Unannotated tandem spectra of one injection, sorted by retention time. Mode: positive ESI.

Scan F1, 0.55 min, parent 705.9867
517.999 13
582.012 15
583.002 15
602.022 29
604.619 11
644.008 82
645.010 16
657.958 11
667.991 10
705.978 100

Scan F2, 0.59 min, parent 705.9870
301.052 14
359.247 9
573.958 10
582.008 16
602.021 24
603.011 11
644.006 36
645.005 10
650.711 9
705.980 100

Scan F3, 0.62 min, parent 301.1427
150.978 75
160.028 68
164.993 69
185.082 71
249.087 100
264.910 67
280.933 73
281.180 66
288.049 67
290.071 92

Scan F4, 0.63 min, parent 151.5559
88.016 7
120.083 13
122.017 6
132.003 12
134.096 23
135.103 100
136.106 13
136.148 6
138.090 6
148.106 6

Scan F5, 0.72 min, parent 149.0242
103.054 5
112.957 5
120.080 11
121.087 9
126.026 5
128.018 5
134.066 6
134.095 34
135.103 100
136.107 8

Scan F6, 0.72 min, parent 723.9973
123.995 13
406.495 14
602.006 27
607.971 16
622.022 38
641.001 17
644.008 100
644.785 13
646.012 14
707.022 14

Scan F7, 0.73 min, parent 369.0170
169.098 60
181.070 59
247.933 81
323.385 93
325.091 100
330.998 68
339.997 68
341.234 71
349.000 99
358.009 62

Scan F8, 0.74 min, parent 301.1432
139.099 13
143.040 20
144.065 11
158.929 12
215.034 12
245.080 16
257.085 12
263.087 12
285.273 12
301.139 100

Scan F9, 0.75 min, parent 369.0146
192.996 62
196.852 58
227.928 64
247.932 67
323.227 95
329.991 58
339.999 71
349.006 100
350.996 65
360.240 63

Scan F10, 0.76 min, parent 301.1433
132.078 14
134.101 12
138.132 13
154.990 14
155.042 13
155.995 13
199.075 13
245.085 19
270.976 13
301.140 100

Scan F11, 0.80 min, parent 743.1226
105.069 10
122.096 14
123.098 5
540.003 9
558.019 5
622.026 100
623.028 16

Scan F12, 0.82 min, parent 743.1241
105.069 12
122.095 18
540.000 4
622.025 100
623.029 9

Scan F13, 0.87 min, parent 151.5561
100.960 6
109.072 8
120.085 14
121.083 7
128.018 6
132.003 12
134.095 54
135.103 100
136.107 12
150.014 7

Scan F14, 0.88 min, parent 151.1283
110.081 17
120.047 9
120.080 19
123.064 9
132.003 24
134.095 58
135.104 100
136.106 19
148.987 12
151.126 33

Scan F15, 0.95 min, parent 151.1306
109.050 9
114.971 7
120.080 11
122.091 7
123.097 8
132.049 8
134.096 34
135.104 100
136.107 30
151.130 30

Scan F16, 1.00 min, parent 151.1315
106.072 8
107.031 8
117.071 7
120.079 14
130.964 7
132.004 9
134.097 31
135.103 100
136.107 32
151.130 36

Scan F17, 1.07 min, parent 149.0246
96.042 5
107.074 6
108.078 6
108.988 5
120.078 11
132.002 9
132.081 6
134.096 36
135.104 100
136.106 7

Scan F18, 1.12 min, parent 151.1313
106.066 7
120.078 17
121.087 8
132.002 7
132.048 8
134.096 43
135.103 100
136.107 17
138.092 6
151.131 32

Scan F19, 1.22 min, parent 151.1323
100.000 6
107.072 5
120.078 6
124.013 6
133.004 5
134.095 32
135.103 100
142.999 5
148.113 6
151.129 33

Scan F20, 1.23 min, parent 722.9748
349.934 10
360.002 11
370.009 10
581.214 12
602.026 12
644.006 100
645.005 27
659.953 10
705.981 12
720.976 11

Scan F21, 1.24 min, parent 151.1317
105.068 9
106.002 10
116.004 9
120.079 15
128.027 10
132.002 12
134.096 49
135.103 100
136.110 13
151.128 21

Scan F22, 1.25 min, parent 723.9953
216.066 18
417.914 18
427.204 17
562.592 19
602.023 38
622.030 22
644.003 100
645.000 18
682.929 17
705.969 28

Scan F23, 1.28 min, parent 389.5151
120.973 56
149.024 97
171.115 65
204.853 55
205.971 58
241.038 54
337.015 55
340.116 66
347.949 55
360.007 100

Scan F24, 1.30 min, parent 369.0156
165.942 60
226.034 57
295.990 57
307.003 60
312.946 55
334.673 58
339.986 60
350.016 65
355.949 60
367.105 100

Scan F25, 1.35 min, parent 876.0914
181.955 15
259.113 26
260.112 14
332.006 14
602.027 33
644.010 46
685.962 24
705.974 100
706.982 22
723.988 27

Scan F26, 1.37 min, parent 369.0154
215.058 62
247.926 72
288.979 60
313.943 80
337.344 57
338.002 70
348.004 62
348.654 58
357.766 74
359.245 100

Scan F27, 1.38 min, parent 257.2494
120.077 13
121.058 13
131.081 13
135.117 13
174.161 14
194.008 14
215.201 13
219.209 13
232.944 19
257.246 100

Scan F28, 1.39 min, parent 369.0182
137.132 59
276.981 60
320.985 65
323.224 99
339.006 59
341.234 100
344.110 66
344.328 66
349.002 78
359.238 93

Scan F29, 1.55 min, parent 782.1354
144.080 100
145.083 19
161.107 65
162.111 6
371.860 4
539.997 4
622.023 35
623.024 5

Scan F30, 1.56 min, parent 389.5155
149.023 69
167.034 78
201.084 44
295.186 50
331.216 57
341.235 57
348.995 74
357.962 45
358.007 77
360.003 100

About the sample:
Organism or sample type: Veillonella sp. 6127
Acquired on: maXis
Sample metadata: material: biofilm extract
Title: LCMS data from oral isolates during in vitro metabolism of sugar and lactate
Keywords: oral bacteria
